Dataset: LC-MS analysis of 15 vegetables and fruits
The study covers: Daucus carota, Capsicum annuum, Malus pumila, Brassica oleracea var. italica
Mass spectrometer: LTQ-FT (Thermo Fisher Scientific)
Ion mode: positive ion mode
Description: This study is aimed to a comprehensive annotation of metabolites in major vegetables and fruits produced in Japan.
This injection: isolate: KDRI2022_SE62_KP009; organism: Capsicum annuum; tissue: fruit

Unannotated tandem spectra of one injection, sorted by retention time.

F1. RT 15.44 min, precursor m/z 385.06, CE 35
# ProductMz,RelativeIntensity
375.84,91
368.35,103
367.05,446
358.58,93
349.11,247
348.17,259
338.90,131
327.32,143
326.27,84
323.09,101
311.29,114
269.25,99
264.12,80
253.17,105
245.86,156
241.00,195
192.94,999
184.78,88
177.18,79
174.89,593
138.85,282
128.85,153

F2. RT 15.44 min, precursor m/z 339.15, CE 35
# ProductMz,RelativeIntensity
322.11,478
321.08,50
176.94,758
159.92,999

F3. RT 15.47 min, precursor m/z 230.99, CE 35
# ProductMz,RelativeIntensity
222.44,263
213.13,999
211.94,432
207.11,194
202.19,311
199.18,124
188.27,159
186.90,148
161.83,313
161.03,235
145.32,138
142.96,82
127.00,181
86.98,145
69.82,111

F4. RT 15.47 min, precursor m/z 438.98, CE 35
# ProductMz,RelativeIntensity
420.89,999
403.00,104
395.05,50
377.01,47
332.94,85

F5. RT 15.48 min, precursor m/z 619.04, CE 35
# ProductMz,RelativeIntensity
600.79,61
439.10,211
427.05,999

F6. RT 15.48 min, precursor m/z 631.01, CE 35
# ProductMz,RelativeIntensity
550.47,66
534.30,42
440.05,999
439.05,716
421.55,108
376.94,73

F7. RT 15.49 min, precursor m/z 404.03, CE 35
# ProductMz,RelativeIntensity
392.19,88
387.26,50
386.20,494
385.34,354
376.13,109
341.40,114
334.16,61
329.07,205
327.12,50
314.11,63
307.99,999
305.87,170
299.16,85
288.04,287
280.03,63
270.19,65
260.49,80
244.99,196
234.20,63
229.38,72
203.15,147
163.07,54

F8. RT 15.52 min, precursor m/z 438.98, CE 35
# ProductMz,RelativeIntensity
420.93,999
402.95,96
395.00,55
393.99,52
376.90,54
332.95,82

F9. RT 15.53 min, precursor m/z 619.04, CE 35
# ProductMz,RelativeIntensity
600.49,41
438.97,222
426.98,999

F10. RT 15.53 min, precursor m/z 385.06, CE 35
# ProductMz,RelativeIntensity
384.82,74
375.39,168
367.08,604
366.35,154
349.97,63
348.89,202
339.19,79
331.08,122
327.39,145
326.68,100
323.02,76
288.82,150
281.07,175
264.05,202
263.31,71
241.14,365
223.05,72
192.93,999
174.94,327
146.83,131
133.25,122
128.89,112

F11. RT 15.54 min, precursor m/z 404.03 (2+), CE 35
# ProductMz,RelativeIntensity
575.56,70
554.99,43
394.90,60
386.14,246
385.14,110
367.38,45
341.87,55
329.12,190
322.77,71
313.68,92
308.02,999
306.04,72
300.92,47
300.06,41
288.15,376
270.16,197
244.94,72
244.22,98
230.19,44
217.23,42
174.99,42
150.99,78

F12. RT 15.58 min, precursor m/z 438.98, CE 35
# ProductMz,RelativeIntensity
420.90,999
403.02,101
395.04,54
393.99,94
377.00,47
333.03,77

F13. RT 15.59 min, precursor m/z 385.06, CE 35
# ProductMz,RelativeIntensity
376.10,110
375.49,99
367.11,562
349.39,185
348.35,79
344.05,81
327.23,177
323.27,224
267.23,136
265.36,78
264.12,156
247.17,51
229.33,80
217.17,60
203.93,78
192.91,999
174.88,302
157.14,87
146.95,126
138.95,140
132.87,76
129.02,113

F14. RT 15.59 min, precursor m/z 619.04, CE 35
# ProductMz,RelativeIntensity
600.69,47
438.99,232
427.01,999
319.09,43

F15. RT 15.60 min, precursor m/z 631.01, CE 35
# ProductMz,RelativeIntensity
560.77,45
439.99,999
438.89,262
421.91,205

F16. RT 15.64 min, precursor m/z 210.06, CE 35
# ProductMz,RelativeIntensity
192.86,999
174.93,61

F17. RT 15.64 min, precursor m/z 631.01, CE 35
# ProductMz,RelativeIntensity
439.04,999
421.02,60

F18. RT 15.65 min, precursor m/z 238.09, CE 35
# ProductMz,RelativeIntensity
229.14,126
220.97,156
220.05,999
210.09,47
201.98,109
196.00,188
193.16,76
192.04,488
191.04,62
177.91,218
169.95,297
167.81,41
164.01,48
141.89,262
134.06,48
108.90,90

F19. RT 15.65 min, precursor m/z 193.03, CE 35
# ProductMz,RelativeIntensity
176.91,53
175.90,999
165.97,152
147.92,107
145.88,55

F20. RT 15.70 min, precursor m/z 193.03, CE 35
# ProductMz,RelativeIntensity
174.81,999
146.86,67

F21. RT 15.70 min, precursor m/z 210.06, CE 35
# ProductMz,RelativeIntensity
192.82,999
174.85,57

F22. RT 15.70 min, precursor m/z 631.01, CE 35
# ProductMz,RelativeIntensity
438.91,999
420.93,63

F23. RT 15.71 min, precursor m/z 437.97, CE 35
# ProductMz,RelativeIntensity
419.99,61
418.96,105
393.95,999

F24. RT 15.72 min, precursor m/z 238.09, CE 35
# ProductMz,RelativeIntensity
221.08,171
220.03,999
210.06,129
201.92,111
196.08,140
193.00,58
192.01,639
177.93,249
169.99,145
150.04,42
148.04,45
142.02,445

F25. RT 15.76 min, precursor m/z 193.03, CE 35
# ProductMz,RelativeIntensity
174.85,999
146.84,72

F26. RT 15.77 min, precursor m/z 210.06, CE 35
# ProductMz,RelativeIntensity
192.80,999
174.87,67

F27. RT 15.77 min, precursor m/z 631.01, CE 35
# ProductMz,RelativeIntensity
438.91,999
420.91,65

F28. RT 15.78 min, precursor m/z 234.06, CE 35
# ProductMz,RelativeIntensity
224.76,151
217.09,170
216.16,999
215.03,50
211.61,89
206.06,306
202.09,115
198.15,79
192.87,43
192.03,60
189.86,117
187.99,321
177.98,51
177.01,47
174.04,91
169.92,42
157.99,45
144.03,68
128.68,40
115.92,44
112.97,42

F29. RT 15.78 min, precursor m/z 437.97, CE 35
# ProductMz,RelativeIntensity
420.00,65
418.97,51
393.97,999

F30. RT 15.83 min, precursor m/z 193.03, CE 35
# ProductMz,RelativeIntensity
174.82,999
146.82,70
